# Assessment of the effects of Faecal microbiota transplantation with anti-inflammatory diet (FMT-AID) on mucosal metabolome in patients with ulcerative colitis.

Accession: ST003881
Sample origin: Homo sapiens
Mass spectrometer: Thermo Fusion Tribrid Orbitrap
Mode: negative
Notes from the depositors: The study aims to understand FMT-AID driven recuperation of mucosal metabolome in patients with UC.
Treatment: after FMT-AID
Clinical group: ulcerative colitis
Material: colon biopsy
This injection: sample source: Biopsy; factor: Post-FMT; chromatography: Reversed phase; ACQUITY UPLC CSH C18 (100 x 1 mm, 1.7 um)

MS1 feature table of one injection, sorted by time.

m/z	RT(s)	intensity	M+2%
347.1033	168	3.5e4	-
353.8961	168	2.6e4	-
186.9037	168	2.3e4	-
142.9137	168	1.5e4	-
232.9351	168	1.1e4	-
97.9593	168	9.6e3	-
251.9383	168	9.4e3	-
421.8837	168	8.7e3	-
194.9898	168	6.0e3	-
72.9929	169	4.9e4	-
90.9938	169	4.0e4	-
254.9171	169	1.5e4	-
89.0336	169	1.2e4	-
174.0230	169	1.2e4	-
189.0213	169	1.1e4	-
235.9445	169	1.0e4	-
273.0730	169	9.2e3	-
422.0878	169	8.6e3	-
286.9700	169	6.7e3	-
75.0013	169	5.9e3	-
303.0836	171	2.5e4	-
261.8511	171	1.9e4	-
241.8921	171	1.7e4	-
281.9502	171	9.6e3	-
268.9383	171	8.5e3	-
234.9774	171	8.3e3	-
311.8336	171	8.0e3	-
163.8973	171	6.9e3	-
177.0207	171	6.7e3	-
266.9240	171	6.5e3	-
252.9035	171	6.0e3	-
378.9186	173	2.7e4	-
248.9001	173	2.7e4	-
205.9327	173	1.6e4	-
291.8838	173	1.4e4	-
242.0106	173	1.3e4	-
197.0317	173	1.3e4	-
159.8938	173	1.2e4	-
251.1039	173	9.2e3	-
351.8903	173	9.2e3	-
